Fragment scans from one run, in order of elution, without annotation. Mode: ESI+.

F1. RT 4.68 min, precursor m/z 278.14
260.0703	100.0
261.1908	24.9
234.0383	19.3
232.0776	15.5
236.1023	8.1
218.1303	7.0
250.0675	6.6
235.1949	5.8
242.1258	4.6
204.1155	4.6
216.0345	4.1
232.9796	3.9
214.1830	3.8
259.1272	3.6
248.1045	3.0
190.1521	2.7
205.0943	2.7
262.8885	2.6
182.1404	2.6
219.2162	2.5
174.1712	2.5
242.8795	2.3
220.0540	2.3
246.1470	2.3
180.2063	2.1
247.1675	2.1
147.8859	2.0
162.1308	1.9
155.0058	1.8
227.9664	1.8
216.9830	1.7
230.9930	1.7
179.1510	1.6
178.0775	1.6
200.8721	1.5
176.0598	1.5

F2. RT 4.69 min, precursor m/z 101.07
82.8935	100.0
74.0775	26.1
83.9850	25.9
57.9918	12.0
72.0581	9.0
72.9187	8.8
56.0235	4.3
85.8634	3.4

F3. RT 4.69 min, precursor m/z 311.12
293.0662	100.0
294.0707	23.1
265.0481	14.9
267.0198	13.7
274.9710	13.3
249.1617	8.6
247.1492	6.3
266.1186	6.1
251.1998	5.9
283.0190	4.3
278.8547	4.2
276.0421	3.8
183.1327	2.7
250.2261	2.6
288.1620	2.1
207.0209	2.1
282.1171	2.1
156.0462	2.0
138.0175	2.0
289.0384	1.9
252.2051	1.8
237.2283	1.8
194.1319	1.8
181.1794	1.8
219.1239	1.7
268.1608	1.7
231.1080	1.7
203.1392	1.6
269.1220	1.6
232.1511	1.6
223.1136	1.6
222.0631	1.5
232.8926	1.4
239.0160	1.4
253.1572	1.4
234.1471	1.3

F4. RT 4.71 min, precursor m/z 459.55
441.0588	100.0
442.0822	79.4
424.0252	19.2
423.0770	17.5
413.0436	14.9
415.1206	14.0
414.0884	11.6
396.0689	10.5
416.3057	10.0
397.0609	8.5
443.1026	8.1
431.1269	7.3
425.0616	6.4
398.0906	5.2
450.0636	4.7
379.1374	4.5
399.0974	4.0
372.1199	3.5
432.1723	3.2
450.6627	3.0
405.9661	3.0
311.0687	2.6
399.9494	2.6
448.4285	2.3
297.0470	2.2
383.1755	2.1
335.1017	2.1
326.8712	2.1
422.3148	2.1
356.0970	2.1
388.4250	2.1
345.0173	2.0
351.3762	2.0
371.1412	1.9
369.1139	1.9
370.2334	1.9

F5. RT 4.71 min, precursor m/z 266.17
248.1218	100.0
198.0543	41.2
180.0564	30.8
181.1120	15.7
249.0665	13.7
220.1544	11.2
229.9730	9.7
222.1030	7.3
238.1523	6.4
150.0266	5.9
206.0926	5.7
234.2382	4.7
204.1619	4.4
231.0857	3.7
221.0856	3.3
164.0133	3.2
243.2898	2.9
177.9707	2.6
202.2122	2.4
176.1638	2.2
196.2040	2.1
177.1115	1.9
140.0298	1.9
193.2466	1.9
223.1937	1.7
166.1073	1.7
208.0260	1.7
190.1327	1.7
121.0279	1.7
112.0357	1.4
168.1351	1.4
122.0673	1.3
179.0976	1.2
186.9078	1.2
148.0111	1.2
136.0931	1.1

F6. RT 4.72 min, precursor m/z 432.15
414.1318	100.0
415.0663	68.8
396.9918	33.6
413.1599	26.1
396.2715	20.6
387.0863	19.9
388.0547	13.5
385.9990	10.7
370.1767	9.2
369.0307	8.8
404.3077	5.7
372.1167	5.0
371.2295	4.9
325.9005	4.7
378.9709	4.4
342.1310	4.3
352.1503	4.1
350.1741	3.9
368.0249	3.8
377.1686	3.7
399.3395	3.4
423.4634	3.1
358.0056	3.1
303.3316	3.0
297.9816	2.8
284.0724	2.8
378.0646	2.7
288.2095	2.6
347.2832	2.5
300.2571	2.4
359.9997	2.4
394.9186	2.3
356.1372	2.2
373.0351	2.0
400.0519	2.0
203.2415	1.9

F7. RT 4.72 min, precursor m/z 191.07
173.0010	100.0
149.9614	83.9
163.0444	40.6
174.1476	33.2
144.9544	30.7
148.8902	24.7
146.1175	22.7
147.0354	21.4
130.9068	14.2
164.0741	13.5
134.9947	13.3
147.9897	11.2
158.8230	10.9
133.9552	9.5
167.9089	9.4
181.9617	8.2
159.9262	6.9
130.0608	6.4
131.9967	6.2
172.1486	5.3
170.1191	5.0
109.1465	4.5
144.0833	3.5
100.9571	3.5
82.9488	3.3
155.1820	3.2
84.0584	3.0
116.0803	2.9
174.8697	2.7
96.9568	2.6
160.9926	2.3
92.0274	2.2
151.1210	2.2
140.9635	2.1
177.0360	2.0
73.0267	1.7

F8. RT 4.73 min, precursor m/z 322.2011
305.1324	100.0
193.1158	31.9
306.1522	20.3
277.1291	14.8
295.1848	13.1
192.1682	11.7
279.0530	11.5
287.0812	6.9
123.0254	6.7
261.2013	6.1
278.1291	5.8
122.0142	4.1
124.1061	4.0
291.0988	3.1
304.1283	3.0
288.0856	3.0
259.1405	2.9
313.8893	2.8
137.0094	2.7
262.0352	2.7
191.1051	2.6
280.0652	2.4
264.1521	2.3
260.0937	2.1
235.0540	2.0
211.1603	1.9
218.2441	1.9
136.0736	1.8
244.0968	1.8
243.2190	1.7
209.2350	1.6
280.8684	1.6
234.1416	1.6
233.2122	1.6
177.2149	1.5
148.1097	1.5

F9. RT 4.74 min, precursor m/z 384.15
366.1201	100.0
367.1196	22.1
348.0717	15.9
340.1601	8.7
338.1515	8.2
322.0613	8.0
349.0543	6.1
324.1997	4.9
323.0477	4.8
339.1008	4.4
325.1494	3.7
356.1459	3.4
320.0951	3.2
306.2980	2.4
294.2899	2.3
256.1725	2.2
342.2448	2.2
251.9778	2.0
304.2259	1.9
321.0413	1.8
267.9987	1.7
310.0203	1.7
354.3714	1.6
302.0991	1.5
312.1649	1.5
286.3426	1.5
314.0664	1.5
272.1098	1.4
329.9482	1.3
295.2264	1.3
276.3377	1.1
291.8950	1.1
160.9586	1.1
326.1424	1.1
265.9072	1.0
337.1201	1.0

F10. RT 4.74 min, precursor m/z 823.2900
805.1601	100.0
750.1062	40.3
614.0373	29.5
806.1337	25.9
496.3459	22.4
593.2987	19.8
616.8934	19.3
737.1724	17.1
779.0051	17.1
770.3877	14.1
286.9816	13.7
777.1724	12.3
775.4749	11.7
655.7198	11.1
800.8829	10.9
379.0679	10.7
397.3527	10.6
264.2149	10.6
471.4078	10.2
339.0762	9.8
808.0850	9.1
743.1154	8.9
733.0779	8.0
422.0654	8.0
635.2831	7.9
447.4278	7.6
734.2310	7.6
693.2823	7.4
646.3425	7.2
276.7819	6.9
454.0310	6.5
804.3405	6.0
618.1927	5.8
688.0344	5.8
546.8681	5.5
493.0791	5.5

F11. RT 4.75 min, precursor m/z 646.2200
628.1873	100.0
629.0993	41.9
610.9550	40.9
602.1945	23.1
627.5164	19.3
592.6360	17.0
610.0529	14.8
566.3271	13.3
584.1086	11.0
392.4547	8.7
585.3560	8.2
581.9216	7.1
237.2267	6.8
575.2190	6.2
565.1826	5.7
433.7753	5.6
570.3760	5.6
634.8325	5.6
548.5081	5.4
439.9528	5.4
491.0874	5.0
586.2427	5.0
274.8946	4.9
559.1484	4.7
353.7599	4.7
582.8531	4.5
458.2817	4.4
540.2552	4.3
310.2993	4.1
507.4194	4.1
599.3466	4.1
443.8949	4.0
294.1428	3.8
357.2662	3.8
447.3136	3.6
637.5120	3.5

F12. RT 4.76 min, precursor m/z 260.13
242.0543	100.0
214.0906	28.8
243.0638	23.0
224.0264	16.3
216.0265	13.5
198.1328	12.3
218.1260	11.2
156.1619	10.5
200.0419	10.0
215.0449	9.6
186.1186	9.3
196.0679	8.9
232.1176	8.5
241.1070	7.5
169.9890	5.9
146.0418	5.6
188.1801	5.5
217.1101	5.4
251.1915	3.9
170.8885	3.8
219.0257	3.6
197.1263	3.3
201.1179	3.0
189.2361	2.7
202.0646	2.7
168.0435	2.6
190.1158	2.6
213.1621	2.4
172.1584	2.4
222.1526	2.3
229.8783	2.3
160.1943	2.2
245.2562	2.1
161.8521	2.1
230.7603	2.0
179.1874	2.0

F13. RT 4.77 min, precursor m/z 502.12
484.0651	100.0
485.0037	43.3
466.9485	24.8
466.0044	21.1
448.9061	12.3
456.0205	9.8
483.1039	8.3
458.2454	6.5
431.0209	6.4
493.6832	5.9
414.1899	4.7
418.3927	3.6
457.4745	3.3
422.0044	3.1
444.2041	3.0
474.0822	2.6
440.1082	2.5
371.2721	2.2
423.2344	2.2
470.4930	2.1
344.0244	2.1
400.9998	2.0
355.0359	2.0
323.1990	2.0
421.0812	2.0
315.2761	1.9
429.1091	1.9
419.4306	1.9
459.1419	1.8
426.2919	1.8
469.4675	1.6
363.3047	1.6
442.1119	1.5
291.8844	1.5
443.2153	1.5
361.3184	1.5

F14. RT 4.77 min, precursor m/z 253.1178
235.0762	100.0
234.0952	22.8
235.9884	11.4
164.1484	10.9
192.0348	9.7
207.2260	8.6
209.1438	7.9
193.0739	6.8
217.1692	6.5
225.1667	5.9
208.0329	5.2
197.0376	5.1
165.0154	4.9
191.0776	4.9
244.1020	4.2
206.1013	4.2
193.9219	4.0
224.0953	3.2
181.1099	3.1
195.1703	2.8
154.1263	2.7
221.0762	2.4
211.1013	2.3
180.0891	2.1
218.1412	2.0
223.0577	2.0
210.1570	1.9
136.8260	1.7
189.1067	1.7
222.0205	1.7
167.0129	1.6
190.0458	1.6
196.2233	1.5
165.9642	1.5
216.1978	1.3
179.0753	1.2

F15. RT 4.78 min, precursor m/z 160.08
142.0043	100.0
143.0024	24.0
118.0614	17.6
114.0510	15.5
131.1547	12.0
100.0201	10.6
151.1420	8.2
145.1117	6.8
86.0711	6.0
87.8915	5.6
132.0228	4.9
101.9056	4.4
115.9952	4.2
116.8942	3.7
128.0575	3.4
98.0527	3.2
112.9485	2.5
101.0865	2.4
98.9899	2.1
115.1521	1.6
84.9330	1.6
118.8783	1.2
69.9478	1.2
108.9513	1.1

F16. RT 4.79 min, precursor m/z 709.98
692.1366	100.0
691.1516	76.8
674.1560	34.9
673.2576	26.9
665.3180	25.7
667.9283	20.7
648.3316	16.8
693.0707	12.0
444.2198	10.4
451.1641	10.0
678.4850	9.9
442.0330	9.9
700.0773	9.8
635.5784	9.8
593.2100	9.0
332.8934	8.7
654.9612	8.6
343.8154	7.7
536.1212	7.7
634.3909	7.6
652.2141	7.6
294.9973	7.5
535.3696	7.5
590.9715	7.4
484.2705	7.3
281.9701	7.3
376.0724	7.2
674.9183	7.1
419.1714	6.9
597.1397	6.9
684.5559	6.5
666.3033	6.4
218.9643	6.2
381.1301	5.8
616.3325	5.8
602.2582	5.4

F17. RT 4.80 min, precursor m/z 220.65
203.0672	100.0
202.0467	71.6
175.9507	19.3
177.0090	18.3
174.9686	17.6
174.0921	16.3
191.9689	13.8
193.1069	13.0
205.1544	11.9
190.0846	11.5
179.0427	10.4
161.0249	10.0
177.9917	9.5
164.0560	8.9
162.0990	8.5
151.0214	8.3
134.0349	7.7
203.9530	7.4
160.0558	7.3
159.1154	5.3
191.0080	5.1
163.0423	5.1
199.0767	4.7
136.9638	4.5
148.0108	4.5
185.0531	4.3
165.0783	3.8
83.8838	3.6
121.0005	3.5
155.1072	3.3
211.8047	3.3
146.0895	3.0
147.1138	2.8
153.1397	2.5
138.1092	2.4
136.0830	2.3

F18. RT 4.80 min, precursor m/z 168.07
149.9846	100.0
125.8954	98.5
151.0177	36.5
139.9534	28.6
111.9246	21.5
138.0759	11.3
110.9543	8.8
123.9644	8.1
121.8911	8.1
136.0164	7.1
98.0854	6.9
126.9572	6.8
141.1730	6.5
124.9972	6.4
123.1277	5.2
109.0797	5.0
159.0568	3.9
95.9570	3.6
107.9319	3.3
107.1263	2.7
84.0777	2.4
137.0196	1.7
67.9455	1.6
132.0039	1.4
96.8955	1.4
71.9827	1.1
99.9958	1.1

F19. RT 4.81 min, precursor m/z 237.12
219.0371	100.0
165.9706	99.4
191.1262	26.2
220.0582	17.8
209.1458	11.0
193.1265	9.6
175.1022	7.3
177.1759	6.3
192.1253	4.8
149.0496	3.3
195.1481	3.3
194.0892	2.9
201.0123	2.5
120.9412	2.1
153.0569	2.1
177.9140	2.1
139.0249	2.1
147.0668	1.9
137.1095	1.9
179.0014	1.9
176.0472	1.8
207.2036	1.8
99.9628	1.7
172.9855	1.7
228.2850	1.6
205.1277	1.6
181.1887	1.5
114.8475	1.4
165.0546	1.4
124.0330	1.4
228.8006	1.2
195.9815	1.2
136.1081	1.2
151.0594	1.2
163.1089	1.1
162.1373	1.1

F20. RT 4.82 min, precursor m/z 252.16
234.0561	100.0
164.0487	22.1
234.9821	16.4
206.1072	14.3
192.0404	12.6
208.1417	10.4
224.0606	5.9
216.0833	5.0
190.1002	3.7
182.0993	3.5
207.2022	3.2
209.0552	3.2
193.1641	2.9
177.9394	2.5
233.0249	2.4
152.1676	2.4
225.1244	2.4
188.0516	2.0
179.2088	1.9
201.9840	1.7
172.0939	1.6
242.8379	1.5
189.1568	1.4
191.1611	1.4
210.1129	1.3
180.0543	1.2
216.9558	1.2
148.1888	1.1
186.8609	1.1
110.0724	1.0
205.1573	1.0
162.1032	1.0

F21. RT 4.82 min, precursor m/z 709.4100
691.1371	100.0
515.0975	21.4
691.9337	19.8
647.3143	15.9
629.1054	15.5
673.1147	15.4
697.5642	13.1
309.2323	13.0
674.0070	12.7
686.5403	10.1
385.0611	9.1
700.3322	8.0
427.9431	7.7
688.5661	7.7
286.0757	7.0
637.1714	7.0
514.1431	6.8
690.5527	6.5
574.0695	6.2
466.0614	6.0
524.2607	5.7
677.3857	5.6
577.1758	5.5
685.4745	5.4
627.4148	5.4
589.3870	5.3
257.9806	5.2
550.1876	5.2
392.2517	5.1
411.0663	5.0
684.6552	5.0
665.4637	5.0
689.2198	4.8
593.1878	4.7
243.1162	4.3
434.3246	4.3

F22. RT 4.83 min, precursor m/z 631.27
613.0853	100.0
614.0533	17.8
595.0634	16.1
587.1146	15.6
584.9786	10.2
569.1691	9.8
428.3398	9.5
595.9886	5.6
541.0682	5.3
549.1790	4.8
341.1349	4.6
465.1864	4.5
376.2885	4.2
570.1314	3.6
603.0788	3.3
582.0738	2.9
535.2474	2.9
567.2853	2.8
485.2453	2.8
612.4930	2.8
586.2818	2.7
441.3669	2.7
528.0348	2.5
543.1858	2.5
587.9113	2.5
279.9313	2.3
524.3895	2.2
275.1153	2.1
555.4057	2.0
413.2261	1.9
571.5871	1.9
514.9184	1.9
598.9922	1.9
513.9272	1.8
622.8545	1.8
215.1526	1.8

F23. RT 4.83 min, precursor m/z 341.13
323.0513	100.0
324.0329	22.4
305.1082	12.6
295.1190	10.9
297.2207	8.4
296.1309	7.4
279.1676	6.5
280.1255	5.7
298.2122	5.1
322.1090	5.1
281.2455	4.2
306.2188	2.9
277.0009	2.8
268.1494	2.6
278.1236	2.2
267.1907	2.2
264.9898	2.1
282.0172	2.0
262.0710	2.0
251.2513	1.9
288.1382	1.9
313.1992	1.7
286.7477	1.7
299.1785	1.6
319.9939	1.6
252.0552	1.6
240.2202	1.5
263.0911	1.4
309.1181	1.4
332.7251	1.3
253.0241	1.3
255.1335	1.3
310.7219	1.2
285.0034	1.1
212.0903	1.1
235.0715	1.1

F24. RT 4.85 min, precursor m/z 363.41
345.1027	100.0
346.1084	87.9
318.0212	23.8
319.0760	16.5
317.1012	14.8
320.1722	14.6
347.1113	14.1
327.0581	12.4
302.0757	11.1
328.0156	10.9
331.1684	10.2
301.0865	10.1
304.2070	9.4
303.1801	8.4
300.0766	8.2
283.1847	6.6
260.1742	6.0
310.0235	5.3
335.2260	5.3
289.2007	4.6
262.1644	4.5
291.1088	4.2
258.2233	4.1
273.1153	4.1
276.1678	3.8
299.2313	3.7
230.1914	3.6
246.1003	3.6
305.1382	3.4
265.3161	3.1
274.1947	3.1
336.1368	3.0
290.1716	2.9
264.2580	2.9
244.1120	2.8
272.1488	2.8

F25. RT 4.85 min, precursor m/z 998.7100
954.0511	100.0
980.0060	91.7
980.7180	41.1
951.4233	27.4
690.2384	27.2
981.3224	23.9
968.2372	23.8
593.7478	22.8
937.3025	22.3
528.3017	21.9
962.1848	19.6
890.3662	18.5
607.9495	14.7
952.1285	13.6
510.1576	13.3
856.2383	13.2
610.0367	12.4
508.0333	12.0
967.1977	11.7
436.2806	10.4
552.6304	8.7
626.2036	8.3
741.5559	8.2
417.4472	7.3
570.1202	6.0
370.1667	3.2

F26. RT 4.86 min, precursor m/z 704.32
686.0464	100.0
687.1755	41.7
669.0677	21.4
658.0239	11.0
695.4906	7.5
667.9479	7.1
642.2089	6.9
660.2236	6.9
650.9966	6.7
419.9534	6.0
580.1937	5.6
650.3196	5.1
660.8957	4.9
643.7746	4.9
631.9554	4.7
615.3975	4.4
616.3729	4.2
573.9883	3.7
663.0576	3.5
614.4091	3.3
640.3956	3.2
623.9489	3.0
667.3505	2.9
449.1949	2.7
547.4108	2.7
342.2352	2.5
294.1144	2.5
437.4010	2.4
587.2622	2.3
654.0853	2.2
563.5829	2.2
518.0369	2.0
658.6746	1.9
332.1593	1.8
655.2246	1.8
578.3675	1.7

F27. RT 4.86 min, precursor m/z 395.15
377.0497	100.0
351.0835	21.2
359.1899	18.1
349.0636	16.3
378.1421	14.1
331.1857	7.5
333.2026	7.4
335.1897	4.7
336.2873	4.5
367.1199	3.8
360.0732	3.5
385.9063	2.8
279.3018	2.8
350.2263	2.5
351.9989	2.4
305.1950	2.4
272.7922	2.3
221.0911	2.3
334.0656	2.2
292.1367	1.9
354.3593	1.9
316.8459	1.8
260.9643	1.8
364.4167	1.7
307.1243	1.7
313.2476	1.7
238.2625	1.7
278.1529	1.5
258.1554	1.5
376.1674	1.4
341.0689	1.3
366.1140	1.3
289.2534	1.3
281.3164	1.3
310.2253	1.2
263.2222	1.2

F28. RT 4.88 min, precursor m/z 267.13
249.0591	100.0
221.0247	16.7
165.9679	13.6
250.0828	13.4
267.1289	13.2
223.0807	9.7
239.2335	6.5
205.0766	4.6
207.0229	4.2
179.0746	4.2
230.9535	4.0
181.1567	3.9
206.1537	3.1
237.0937	2.7
258.0179	2.6
198.9800	2.6
225.1808	2.6
193.0566	2.5
151.1478	2.5
153.9388	2.3
235.1209	2.2
185.0943	1.9
221.9429	1.9
248.1445	1.9
120.9211	1.6
209.1313	1.5
164.9940	1.5
198.2165	1.5
191.0197	1.5
203.0754	1.4
236.1298	1.4
231.9629	1.4
138.0385	1.3
177.9960	1.3
138.9486	1.3
211.0692	1.3

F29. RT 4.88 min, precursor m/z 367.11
349.0869	100.0
348.0740	33.3
350.0251	18.5
322.0097	13.7
321.0893	12.6
323.1469	12.1
331.0125	11.0
320.0692	4.9
305.2383	4.8
302.9403	4.4
358.3934	4.3
304.2095	4.2
307.1198	3.7
339.0213	3.5
277.0856	3.4
330.0621	3.4
306.2614	3.2
294.1678	2.9
264.0290	2.6
324.1646	2.4
332.1187	2.4
279.0042	2.3
287.0893	2.3
237.1764	2.2
308.0422	2.2
236.1373	2.1
336.2223	2.0
334.8704	2.0
308.7683	1.9
262.1838	1.9
275.2949	1.7
297.1578	1.7
205.8833	1.7
274.2546	1.6
325.1518	1.6
285.3086	1.5

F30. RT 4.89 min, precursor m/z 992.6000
912.1339	100.0
581.0947	93.7
956.7285	66.0
886.1747	58.2
860.4902	46.4
595.2328	41.3
745.1301	39.4
948.4875	37.9
974.0374	36.9
858.4111	36.0
976.2395	35.8
423.2287	31.8
466.3082	31.0
795.3120	30.4
661.1698	30.0
974.6136	28.3
917.4538	25.8
832.4132	25.4
611.9566	24.1
904.1584	22.9
942.0723	22.9
536.4969	22.2
930.4603	21.3
517.9474	16.2
900.3734	16.0
937.9589	11.6
964.3840	10.2
450.3888	9.5
386.2130	8.0
608.1667	3.5

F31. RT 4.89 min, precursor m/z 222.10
204.0644	100.0
148.0408	53.1
176.0076	16.1
205.0971	15.1
203.0435	13.6
194.0832	12.3
164.1021	10.8
130.0703	10.7
179.9966	9.7
87.8890	9.3
115.8920	8.7
207.1445	6.7
101.9299	6.3
163.0043	5.6
178.0704	5.2
177.2205	4.8
179.1098	4.4
161.9346	4.3
175.1686	4.1
186.0334	3.9
193.0996	3.9
192.1031	3.2
133.9213	3.1
134.9498	2.9
149.1437	2.4
138.1368	2.3
150.1073	2.3
146.9506	2.2
138.9091	1.7
97.9520	1.7
166.0516	1.7
165.0664	1.5
191.1110	1.5
190.0508	1.5
136.1305	1.3
109.9827	1.3

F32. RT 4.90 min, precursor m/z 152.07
109.9184	100.0
82.9227	38.5
133.9350	35.7
134.9791	24.7
124.0911	23.7
110.8663	19.1
125.0859	9.1
108.9857	6.7
112.0749	5.4
95.8712	4.3
123.0721	3.7
69.9747	3.3
108.1394	3.2
136.0198	1.8
106.9747	1.4
98.1330	1.2
89.9257	1.2

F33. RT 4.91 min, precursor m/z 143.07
124.9231	100.0
96.9470	28.1
110.9488	26.5
115.0945	20.6
101.9805	20.1
71.0374	6.7
100.9973	3.9
98.9100	3.4
85.0535	3.3
113.0963	3.1
87.0676	2.6
127.0701	2.4
99.9302	2.3
127.9492	2.1
81.0222	2.0
72.9798	1.9
58.8961	1.1

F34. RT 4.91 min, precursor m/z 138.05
95.9302	100.0
119.8868	70.2
109.9660	39.6
110.9419	31.3
96.9894	20.1
120.9798	18.9
82.0366	10.0
94.8688	9.0
122.8710	8.6
68.9038	6.3
71.9681	4.2
82.9592	3.5
102.0891	3.3
103.9502	2.2
94.0144	1.8
67.9661	1.7
105.9996	1.6
66.8851	1.4
69.9591	1.1

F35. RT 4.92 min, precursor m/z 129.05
110.9409	100.0
82.9126	54.8
111.9437	39.0
101.9190	32.8
96.8634	25.9
86.9051	23.5
100.9570	17.1
87.8744	13.7
83.8795	6.2
68.9157	3.7
66.9209	3.3
84.8991	3.2
73.0382	1.5
71.0286	1.1

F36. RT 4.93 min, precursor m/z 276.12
258.1555	100.0
232.2028	26.7
230.1082	21.2
259.0412	20.5
216.2137	14.9
187.1072	13.0
240.0639	12.6
230.9326	12.2
214.2027	12.1
248.1850	9.9
217.0719	6.4
218.0626	6.0
234.1485	5.6
261.1030	5.0
189.9980	4.5
220.1660	4.5
212.1757	3.8
196.2285	3.7
232.9449	3.5
203.0549	3.3
186.2393	3.2
228.9960	3.2
204.1427	3.2
182.1106	2.9
213.2594	2.7
188.1497	2.7
244.2873	2.6
201.1038	2.6
149.0729	2.6
159.8334	2.3
162.2070	2.3
247.0666	2.2
195.1003	2.2
126.0600	2.2
241.1695	2.1
199.1254	2.0

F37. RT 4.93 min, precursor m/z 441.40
423.0550	100.0
423.9707	57.2
405.0793	14.8
397.1765	12.0
395.1197	11.9
379.1046	7.1
406.0111	6.6
387.1187	5.5
377.1726	5.4
396.1950	5.2
381.2042	4.7
267.2790	4.4
398.0230	4.1
361.1003	3.6
380.0800	3.6
382.2579	3.6
338.2920	3.1
354.0270	2.7
378.0724	2.7
413.1911	2.4
360.1537	2.2
399.1120	2.1
330.9455	2.0
424.8065	2.0
342.2845	1.9
269.1954	1.8
362.3153	1.6
333.2640	1.6
409.1451	1.5
429.8316	1.4
192.0487	1.4
370.3130	1.4
322.0945	1.3
283.1187	1.3
418.8293	1.3
352.3980	1.3

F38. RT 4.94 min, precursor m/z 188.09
169.9548	100.0
141.9905	25.7
171.0168	15.0
159.9800	13.5
125.8849	12.1
127.9318	9.1
145.9556	8.0
144.0873	7.0
155.8880	6.3
99.9763	4.0
179.0568	3.5
152.0075	3.3
157.9346	2.9
129.1530	2.3
161.1060	2.3
86.0151	2.3
156.9677	2.2
132.0349	2.1
113.0042	2.1
173.9414	1.9
173.0554	1.9
88.9062	1.7
127.1134	1.7
165.0715	1.7
109.9870	1.7
59.9629	1.7
142.9260	1.7
129.9846	1.6
145.0207	1.5
110.9965	1.4
102.0685	1.1

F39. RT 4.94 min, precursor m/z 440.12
422.1030	100.0
421.1910	36.3
423.0653	22.5
404.0566	16.2
394.1505	13.3
405.0701	11.6
396.1984	9.7
378.1230	9.0
395.2520	6.5
380.0726	6.1
376.1934	4.5
393.0617	4.3
379.0862	3.9
359.9996	3.7
408.2315	3.7
403.0763	3.4
358.0419	3.3
397.2650	3.1
412.2072	2.5
368.2470	2.3
311.9999	2.3
338.0542	2.2
365.3088	2.2
377.2957	2.1
369.1537	1.9
381.1125	1.8
322.1624	1.7
398.1255	1.7
350.0657	1.7
283.1556	1.7
343.0438	1.7
365.9271	1.6
342.2181	1.6
354.3098	1.6
409.6912	1.5
351.3232	1.5

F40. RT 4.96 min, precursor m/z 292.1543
274.0898	100.0
275.0382	35.3
248.0914	13.2
246.1271	12.7
247.1496	8.8
273.0682	8.1
256.1084	7.6
232.1102	7.2
230.1324	6.1
204.0842	4.9
256.9928	4.3
264.0657	4.1
96.0044	3.8
234.1359	3.7
228.1467	3.7
249.2493	3.3
206.1452	3.2
219.0831	2.9
176.2032	2.8
161.0633	2.7
218.1457	2.7
250.1403	2.4
214.1207	2.3
260.0821	2.3
188.1606	2.2
216.0130	2.2
283.0364	2.1
202.0825	2.1
190.0697	1.8
263.1603	1.7
233.1776	1.7
238.1952	1.7
236.2878	1.6
204.9961	1.5
217.0252	1.5
235.2722	1.5

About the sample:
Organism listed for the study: Coral reef sea water
Instrument: 7T LTQ FT Ultra, Thermo Fisher Scientific
Study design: Dissolved organic matter in reef seawater was profiled to test how sponge metabolism changes its composition. Seawater entering (inhalant) and exiting (exhalent) two Caribbean sponge species was compared with off reef seawater.
Run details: treatment: off reef seawater; setting: near-shore hard bottom reef; method: reverse phase LC, positive ESI, FT-ICR; material: seawater dissolved organic matter extract
Dataset: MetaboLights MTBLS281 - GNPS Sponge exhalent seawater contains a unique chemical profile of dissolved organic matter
